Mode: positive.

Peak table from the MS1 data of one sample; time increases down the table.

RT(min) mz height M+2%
8.57 114.975 1.0e1 -
8.57 113.017 9.0e0 -
8.57 117.959 8.1e0 -
8.58 124.958 7.1e0 -
8.60 143.961 1.6e1 -
8.60 169.984 1.3e1 -
8.60 236.946 5.1e0 -
8.61 128.960 4.1e1 -
8.61 275.897 7.9e0 -
8.62 100.013 7.6e0 -
8.62 101.507 4.1e0 -
8.63 186.965 3.5e1 -
8.63 112.965 1.1e1 -
8.63 137.989 7.9e0 -
8.63 145.938 1.1e1 -
8.64 153.966 7.1e0 -
8.64 109.025 4.1e0 -
8.65 110.022 2.9e1 -
8.67 111.524 1.3e1 -
8.67 169.984 1.3e1 -
8.68 112.022 4.4e1 -
8.68 110.527 6.1e0 -
8.69 100.512 2.2e1 -
8.69 115.971 2.0e1 -
8.69 242.902 8.1e0 -
8.70 171.993 6.9e0 -
8.71 145.939 7.1e0 -
8.72 130.972 3.5e1 -
8.72 165.988 1.0e1 -
8.72 114.969 8.1e0 -
8.73 130.015 7.2e0 -
8.74 201.016 2.7e1 -
8.74 142.968 1.3e1 -
8.74 139.997 2.0e1 -
8.74 110.523 4.1e0 -
8.77 169.988 1.5e1 -
8.77 101.505 4.1e0 -
8.78 182.994 3.1e1 -
8.78 158.010 8.5e0 -
8.79 184.984 1.1e1 -
8.81 153.017 5.1e0 -
8.83 275.208 1.1e1 -
8.83 113.022 1.1e1 -
8.83 112.520 9.1e0 -
8.84 275.890 5.1e0 -
8.85 137.987 7.1e0 -
8.86 100.514 2.2e1 -
8.86 147.977 6.1e0 -
8.87 102.093 2.2e1 -
8.87 139.998 1.7e1 -
8.87 241.898 1.5e1 -
8.87 117.969 6.1e0 -
8.87 204.974 5.1e0 -
8.88 111.987 3.1e1 -
8.88 111.523 1.3e1 -
8.88 156.008 7.5e0 -
8.89 141.001 9.7e0 -
8.90 158.013 9.1e0 -
8.92 144.982 8.1e0 -
8.92 101.075 6.1e0 -
8.93 185.991 1.4e1 -
8.94 112.525 1.1e1 -
8.95 213.890 5.1e0 -
8.95 110.520 7.9e0 -
8.96 102.129 5.1e0 -
8.97 149.961 6.1e0 -
8.98 155.003 3.5e1 -
8.98 410.177 1.4e1 -
8.98 586.045 6.1e0 -
8.98 101.015 4.1e0 -
8.99 275.217 6.1e0 -
9.01 466.232 4.1e1 -
9.01 130.972 3.9e1 -
9.01 267.132 3.0e1 -
9.01 121.071 3.0e1 -
9.01 487.120 1.4e1 -
9.01 128.956 4.3e1 -
9.01 433.252 2.9e1 -
9.02 474.260 4.4e1 -
9.02 111.523 1.6e1 -
9.02 221.050 6.6e0 -
9.02 795.382 5.1e0 -
9.02 107.070 4.1e0 -
9.03 281.109 1.4e1 -
9.03 112.521 1.0e1 -
9.03 144.991 6.1e0 -
9.04 105.074 4.4e1 -
9.04 419.235 2.9e1 -
9.04 102.096 2.2e1 -
9.04 100.017 6.8e0 -
9.06 111.988 1.9e1 -
9.06 389.195 1.8e1 -
9.06 137.992 9.1e0 -
9.07 138.987 4.2e0 -
9.08 186.960 3.1e1 -
9.08 100.511 2.0e1 -
9.08 143.966 1.8e1 -
9.08 113.021 8.8e0 -
9.09 410.187 1.6e1 -
9.10 186.963 3.9e1 -
9.10 182.989 3.4e1 -
9.10 171.997 1.0e1 -
9.11 241.886 1.4e1 -
9.11 425.149 1.0e1 -
9.12 110.023 3.4e1 -
9.12 288.308 8.1e0 -
9.12 474.251 3.4e1 -
9.12 369.172 1.3e1 -
9.14 114.976 6.6e0 -
9.14 130.011 6.1e0 -
9.14 110.524 5.1e0 -
9.15 103.098 4.1e0 -
9.17 474.259 3.1e1 -
9.17 172.001 1.2e1 -
9.17 466.237 2.1e1 -
9.17 112.522 1.1e1 -
9.18 100.013 7.1e0 -
9.19 115.971 1.9e1 -
9.19 185.996 1.8e1 -
9.19 158.005 1.1e1 -
9.19 138.995 4.6e0 -
9.20 128.955 3.7e1 -
9.23 139.992 2.0e1 -
9.23 267.131 1.4e1 -
9.23 145.943 9.1e0 -
9.25 101.081 7.1e0 -
9.25 127.961 4.3e0 -
9.26 186.965 3.2e1 -
9.26 400.224 5.1e0 -
9.27 466.228 2.2e1 -
9.27 268.137 5.1e0 -
9.27 110.526 4.1e0 -
9.28 143.964 1.7e1 -
9.28 126.972 5.1e0 -
9.28 102.133 5.1e0 -
9.28 105.072 2.3e1 -
9.29 201.018 3.0e1 -
9.29 185.994 1.0e1 -
9.30 111.983 2.1e1 -
9.30 171.999 9.1e0 -
9.30 131.977 6.1e0 -
9.32 149.958 9.1e0 -
9.32 117.968 8.2e0 -
9.34 145.934 9.3e0 -
9.34 142.986 9.1e0 -
9.34 169.986 1.3e1 -
9.35 127.974 6.1e0 -
9.36 139.990 3.0e1 -
9.36 258.902 1.1e1 -
9.36 117.937 4.1e0 -
9.38 241.896 1.3e1 -
9.38 418.237 6.1e0 -
9.39 201.014 2.8e1 -
9.39 115.971 2.0e1 -
9.41 110.522 5.1e0 -
9.45 102.095 1.9e1 -
9.45 169.989 1.1e1 -
9.46 113.020 1.2e1 -
9.46 153.986 4.1e0 -
9.47 155.003 3.2e1 -
9.47 100.513 2.1e1 -
9.47 101.014 4.1e0 -
9.48 110.023 3.7e1 -
9.48 139.995 2.3e1 -
9.49 111.524 1.4e1 -
9.50 186.966 3.5e1 -
9.50 201.014 2.8e1 -
9.50 125.971 5.1e0 -
9.52 241.893 1.9e1 -
9.53 100.017 5.1e0 -
9.54 111.988 1.9e1 -
9.54 149.958 5.1e0 -
9.55 126.962 8.1e0 -
9.56 141.001 1.2e1 -
9.57 128.958 3.9e1 -
9.57 185.991 1.1e1 -
9.57 153.994 8.1e0 -
9.58 115.974 1.6e1 -
9.59 112.522 1.0e1 -
9.61 182.989 3.5e1 -
9.61 100.012 1.0e1 -
9.61 113.023 7.1e0 -
9.61 293.218 5.1e0 -
9.61 101.507 4.1e0 -
9.63 111.983 1.8e1 -
9.63 241.888 1.6e1 -
9.64 172.000 8.2e0 -
9.65 186.963 3.3e1 -
9.65 236.951 5.1e0 -
9.67 169.977 1.3e1 -
9.70 142.964 9.5e0 -
9.70 186.000 9.1e0 -
9.70 112.521 8.1e0 -
9.70 144.981 5.1e0 -
9.70 146.982 5.1e0 -
9.70 140.960 4.3e0 -
9.71 145.968 7.1e0 -
9.71 109.527 5.1e0 -
9.71 194.126 4.1e0 -
9.72 130.971 3.4e1 -
9.72 153.994 6.1e0 -
9.72 102.131 4.1e0 -
9.73 102.008 4.1e0 -
9.74 117.965 8.1e0 -
9.75 113.020 1.4e1 -
9.76 183.086 1.7e1 -
9.76 131.976 5.1e0 -
9.77 102.015 5.1e0 -
9.78 110.525 9.1e0 -
9.78 107.072 4.1e0 -
9.78 112.524 1.2e1 -
9.79 201.015 2.8e1 -
9.80 186.971 3.3e1 -
9.80 155.003 2.8e1 -
9.80 111.524 2.2e1 -
9.80 156.014 6.1e0 -
9.81 182.993 4.1e1 -
9.82 241.895 2.3e1 -
9.82 102.038 8.1e0 -
9.83 138.986 6.1e0 -
9.83 116.974 4.1e0 -
9.83 114.979 8.1e0 -
9.83 171.152 5.1e0 -
9.84 111.986 1.8e1 -
9.86 284.920 4.1e0 -
9.87 111.526 2.1e1 -
9.87 102.142 4.1e0 -
9.89 112.521 8.8e0 -
9.91 143.966 2.1e1 -
9.92 111.982 1.4e1 -
9.92 101.076 7.1e0 -
9.92 102.033 6.1e0 -
9.93 130.974 2.9e1 -
9.94 415.224 2.6e1 -
9.94 145.933 5.1e0 -
9.94 391.293 4.1e0 -
9.94 113.020 1.9e1 -
9.94 119.088 4.1e0 -
9.95 113.024 1.4e1 -
9.95 131.979 4.1e0 -
9.96 139.988 2.1e1 -
9.96 138.979 8.1e0 -
9.97 155.008 3.1e1 -
9.97 415.219 2.2e1 -
9.98 130.968 2.5e1 -
9.99 107.075 5.2e0 -
9.99 258.904 5.1e0 -
9.99 101.013 5.1e0 -
10.00 182.989 3.2e1 -
10.00 446.256 1.1e1 -
10.00 145.963 1.0e1 -
10.00 147.974 4.1e0 -
10.01 201.015 1.8e1 -
10.01 102.095 1.6e1 -
10.01 117.965 9.1e0 -
10.02 447.253 5.1e0 -
10.03 130.971 3.2e1 -
10.03 350.274 6.9e0 -
10.03 149.953 6.1e0 -
10.04 159.971 8.1e0 -
10.05 182.992 2.5e1 -
10.05 102.513 4.1e0 -
10.06 346.300 8.1e0 -
10.08 201.012 2.2e1 -
10.09 113.017 1.0e1 -
10.10 143.969 1.5e1 -
10.11 169.987 9.8e0 -
10.11 107.075 4.1e0 -
10.13 241.897 1.4e1 -
10.14 115.970 2.3e1 -
10.14 415.219 1.7e1 -
10.14 191.182 5.1e0 -
10.15 130.970 2.1e1 -
10.15 113.022 1.2e1 -
10.15 185.991 1.0e1 -
10.16 335.272 2.4e1 -
10.16 109.103 5.1e0 -
10.16 701.366 5.1e0 -
10.16 143.964 1.8e1 -
10.16 138.977 8.1e0 -
10.16 114.020 6.1e0 -
10.17 677.376 1.3e1 -
10.18 128.958 3.7e1 -
10.18 730.299 3.2e1 -
10.18 731.301 2.7e1 -
10.18 102.028 6.1e0 -
10.18 678.406 5.6e0 -
10.18 147.961 5.1e0 -
10.19 110.521 8.9e0 -
10.19 309.215 8.1e0 -
10.20 694.422 3.7e1 -
10.21 659.380 3.5e1 -
10.21 360.333 1.0e1 -
10.22 366.158 1.9e1 -
10.22 153.986 5.1e0 -
10.22 369.166 4.1e0 -
10.22 358.677 4.1e0 -
10.23 130.974 2.1e1 -
10.23 261.231 1.9e1 -
10.23 700.374 1.8e1 -
10.23 381.265 7.1e0 -
10.24 139.988 2.7e1 -
10.24 354.292 1.8e1 -
10.24 368.154 1.6e1 -
10.24 660.385 1.4e1 -
10.25 243.214 6.1e0 -
10.26 143.968 2.3e1 -
10.26 258.894 6.1e0 -
10.26 223.992 4.8e0 -
10.27 368.653 8.1e0 -
10.27 182.989 3.4e1 -
10.27 111.983 1.7e1 -
10.27 141.002 1.5e1 -
10.27 269.182 4.6e0 -
10.28 110.022 3.2e1 -
10.28 102.034 4.1e0 -
10.29 497.320 3.5e1 -
10.29 158.008 1.3e1 -
10.30 117.973 7.1e0 -
10.31 139.995 2.9e1 -
10.31 336.265 5.1e0 -
10.31 183.999 4.1e0 -
10.32 141.005 1.5e1 -
10.32 313.916 5.1e0 -
10.33 155.001 2.9e1 -
10.33 102.097 2.1e1 -
10.33 477.289 1.6e1 -
10.33 143.963 1.9e1 -
10.33 145.964 1.1e1 -
10.33 498.300 9.1e0 -
10.33 390.331 8.1e0 -
10.33 130.013 6.1e0 -
10.34 107.073 4.7e0 -
10.35 701.396 6.1e0 -
10.35 540.311 6.1e0 -
10.36 128.954 2.5e1 -
10.37 241.892 1.7e1 -
10.37 137.965 6.2e0 -
10.37 125.968 6.1e0 -
10.38 101.013 5.1e0 -
10.38 111.989 1.7e1 -
10.38 169.983 1.5e1 -
10.39 184.996 1.7e1 -
10.40 128.959 2.9e1 -
10.40 153.012 5.1e0 -
10.41 155.968 4.1e0 -
10.42 366.151 1.6e1 -
10.43 101.074 8.1e0 -
10.43 111.523 1.8e1 -
10.43 677.384 1.2e1 -
10.43 696.412 4.1e0 -
10.44 143.965 2.7e1 -
10.44 185.987 1.1e1 -
10.44 100.016 8.1e0 -
10.44 244.234 5.1e0 -
10.45 159.975 1.1e1 -
10.45 569.267 8.1e0 -
10.45 156.972 7.1e0 -
10.45 110.527 4.1e0 -
10.46 139.993 2.4e1 -
10.46 695.411 2.3e1 -
10.47 112.522 1.2e1 -
10.48 335.270 3.9e1 -
10.48 367.158 3.1e1 -
10.48 368.159 1.6e1 -
10.48 112.968 8.9e0 -
10.48 715.366 4.1e0 -
10.49 335.266 3.9e1 -
10.49 368.152 1.4e1 -
10.49 158.002 9.5e0 -
10.50 354.284 4.1e1 -
10.50 155.000 3.4e1 -
10.50 366.160 2.0e1 -
10.51 368.659 1.0e1 -
10.51 127.969 6.1e0 -
10.51 100.016 6.1e0 -
10.52 159.982 7.1e0 -
10.53 241.887 1.8e1 -
10.53 147.971 5.6e0 -
10.54 241.898 1.7e1 -
10.54 185.991 1.1e1 -
10.54 113.019 1.1e1 -
10.55 100.512 3.2e1 -
10.56 130.971 2.6e1 -
10.57 155.980 5.1e0 -
10.58 153.984 8.5e0 -
10.59 694.403 2.7e1 -
10.59 699.367 2.4e1 -
10.59 115.969 2.1e1 -
10.59 368.168 1.0e1 -
10.59 102.035 5.1e0 -
10.60 182.981 2.4e1 -
10.62 115.973 2.0e1 -
10.62 110.527 9.1e0 -
10.62 108.025 4.1e0 -
10.64 138.983 9.1e0 -
10.64 110.519 4.1e0 -
10.65 125.972 6.1e0 -
10.65 147.974 5.1e0 -
10.65 141.000 1.4e1 -
